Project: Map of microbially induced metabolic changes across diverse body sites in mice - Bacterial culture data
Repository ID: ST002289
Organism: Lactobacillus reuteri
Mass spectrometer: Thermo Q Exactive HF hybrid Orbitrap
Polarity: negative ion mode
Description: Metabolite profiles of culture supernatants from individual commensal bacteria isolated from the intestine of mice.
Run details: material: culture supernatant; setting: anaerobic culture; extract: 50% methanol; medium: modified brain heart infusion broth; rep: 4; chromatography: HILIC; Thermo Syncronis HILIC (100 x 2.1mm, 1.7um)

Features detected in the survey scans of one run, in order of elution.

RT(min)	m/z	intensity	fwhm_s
5.46	306.069	2.9e4	6
5.46	629.265	2.1e4	4
5.46	191.931	1.2e4	43
5.47	330.111	8.4e4	4
5.47	180.813	5.1e4	6
5.47	166.054	4.9e4	81
5.47	140.985	2.2e4	31
5.47	344.145	2.1e4	4
5.47	255.821	1.3e4	6
5.49	268.752	1.0e5	5
5.49	220.766	7.0e4	4
5.49	180.812	5.3e4	6
5.49	226.760	2.5e4	4
5.49	443.140	1.7e4	4
5.50	356.127	9.8e4	5
5.50	274.056	9.7e4	5
5.50	305.080	7.0e4	4
5.50	265.043	4.8e4	5
5.50	328.150	4.3e4	5
5.50	272.748	4.0e4	5
5.50	89.040	2.6e4	6
5.50	199.123	2.0e4	7
5.50	204.790	1.8e4	4
5.50	182.810	1.7e4	5
5.50	183.847	1.6e4	5
5.51	203.819	1.1e5	7
5.51	369.176	2.2e4	5
5.51	290.102	2.1e4	6
5.52	277.154	3.0e4	4
5.52	171.029	1.8e4	7
5.52	188.916	1.3e4	6
5.53	86.993	1.0e5	3
5.53	309.069	6.6e4	6
5.53	222.043	2.6e4	5
5.53	188.933	2.4e4	6
5.53	270.145	2.2e4	7
5.53	230.959	1.9e4	21
5.53	232.959	1.5e4	17
5.53	271.129	1.5e4	4
5.53	287.087	1.5e4	7
5.53	189.040	1.4e4	5
5.54	139.984	8.6e4	4
5.54	287.123	5.6e4	6
5.54	469.228	3.1e4	8
5.54	279.088	1.9e4	7
5.54	260.022	1.7e4	4
5.54	232.045	1.4e4	6
5.54	427.218	1.3e4	6
5.54	190.914	1.3e4	6
5.55	243.134	2.7e4	9
5.55	526.232	2.5e4	6
5.55	102.019	2.2e4	50
5.55	267.071	1.9e4	18
5.55	566.281	1.7e4	4
5.55	425.140	1.6e4	4
5.55	87.002	1.4e4	5
5.55	157.000	1.4e4	23
5.55	447.121	1.3e4	10
5.56	243.170	1.0e5	4
5.56	328.123	4.8e4	7
5.56	383.129	4.4e4	6
5.56	370.138	3.8e4	7
5.56	269.004	3.3e4	11
5.56	284.991	3.2e4	13
5.56	324.080	2.2e4	4
5.56	388.171	2.2e4	4
5.56	275.993	2.0e4	11
5.56	366.090	1.9e4	6
5.56	385.150	1.8e4	4
5.56	242.027	1.8e4	7
5.56	227.012	1.7e4	12
5.56	390.124	1.7e4	14
5.56	311.048	1.6e4	7
5.56	138.019	1.4e4	55
5.56	320.954	1.4e4	6
5.56	59.013	1.2e4	6
5.57	438.171	6.5e4	5
5.57	196.072	4.5e4	6
5.57	425.249	4.2e4	4
5.57	284.037	2.6e4	6
5.57	311.037	1.2e4	10
5.58	302.098	1.1e5	5
5.58	132.030	5.5e4	10
5.58	119.976	4.9e4	14
5.58	323.005	4.6e4	12
5.58	503.212	4.1e4	4
5.58	182.873	4.0e4	5
5.58	130.050	2.8e4	6
5.58	314.108	2.1e4	8
5.58	480.218	1.7e4	4
5.58	344.145	1.7e4	4
5.58	322.977	1.5e4	12
5.58	250.059	1.3e4	6
5.58	279.987	1.3e4	11
5.59	524.316	9.2e4	4
5.59	282.996	7.4e4	12
5.59	325.006	4.0e4	9
5.59	194.996	3.4e4	4
5.59	321.998	2.5e4	10
5.59	373.113	2.4e4	13
5.59	204.050	2.0e4	5
5.59	327.001	1.6e4	9
5.59	443.192	1.5e4	4
5.59	288.119	1.5e4	4
5.59	207.067	1.4e4	18
5.59	275.951	1.3e4	4
5.59	417.001	1.3e4	7
5.59	280.967	1.2e4	8
5.59	156.873	1.2e4	7
5.60	264.993	8.4e4	17
5.60	320.074	5.6e4	59
5.60	236.934	4.2e4	21
5.60	278.944	4.0e4	16
5.60	318.959	3.5e4	10
5.60	371.011	2.7e4	10
5.60	207.912	2.4e4	14
5.60	375.139	2.2e4	4
5.60	194.006	2.1e4	20
5.60	71.014	1.7e4	16
5.60	238.032	1.6e4	18
5.60	386.946	1.2e4	11
5.60	332.107	1.2e4	32
5.60	430.254	1.2e4	5
5.60	353.047	1.2e4	5
5.61	170.969	8.9e4	16
5.61	240.054	8.0e4	22
5.61	307.003	7.0e4	16
5.61	329.134	2.2e4	4
5.61	322.072	1.8e4	36
5.61	329.001	1.7e4	12
5.61	301.139	1.2e4	7
5.62	234.938	9.6e4	24
5.62	295.063	5.3e4	18
5.62	101.024	4.6e4	15
5.62	316.959	4.0e4	9
5.62	146.964	3.3e4	24
5.62	87.025	3.0e4	7
5.62	87.004	2.8e4	4
5.62	87.003	2.8e4	5
5.62	337.074	2.6e4	9
5.62	87.014	2.0e4	5
5.62	384.946	1.8e4	9
5.62	88.988	1.8e4	30
5.62	215.016	1.6e4	12
5.62	552.239	1.5e4	2
5.62	574.220	1.5e4	2
5.62	207.050	1.4e4	7
5.63	181.026	9.8e4	9
5.63	392.142	3.5e4	4
5.63	313.008	2.9e4	4
5.63	130.929	2.4e4	4
5.63	82.946	2.1e4	4
5.63	179.879	1.9e4	15
5.63	188.933	1.6e4	3
5.63	110.036	1.4e4	90
5.63	84.943	1.2e4	4
5.64	182.873	4.7e4	11
5.64	453.197	1.4e4	3
5.64	509.234	1.3e4	2
5.64	254.964	1.2e4	17
5.64	131.034	1.2e4	22
5.65	372.095	9.7e4	5
5.65	259.092	4.4e4	6
5.65	112.040	2.1e4	6
5.65	87.002	2.1e4	6
5.65	374.990	1.7e4	16
5.65	466.202	1.7e4	4
5.65	609.286	1.6e4	2
5.65	315.093	1.6e4	4
5.66	181.117	6.4e4	3
5.66	227.936	5.3e4	18
5.66	291.097	5.1e4	4
5.66	355.134	4.2e4	6
5.66	440.101	4.1e4	29
5.66	482.111	3.0e4	16
5.66	370.134	2.4e4	4
5.66	87.003	2.2e4	7
5.66	269.169	1.9e4	5
5.66	445.217	1.6e4	3
5.66	453.208	1.4e4	3
5.66	231.941	1.3e4	16
5.66	264.919	1.3e4	9
5.67	87.023	9.9e4	6
5.67	188.056	6.0e4	6
5.67	425.202	5.8e4	5
5.67	263.139	5.2e4	4
5.67	227.049	3.0e4	4
5.67	87.012	2.6e4	6
5.67	146.959	2.2e4	26
5.67	368.192	2.0e4	4
5.67	456.208	2.0e4	4
5.67	404.169	1.9e4	4
5.67	414.198	1.7e4	4
5.67	160.024	1.2e4	7
5.69	216.050	2.9e4	4
5.69	188.933	1.5e4	9
5.70	155.046	3.9e4	7
5.70	376.150	3.3e4	4
5.70	425.239	3.0e4	5
5.70	263.102	2.8e4	4
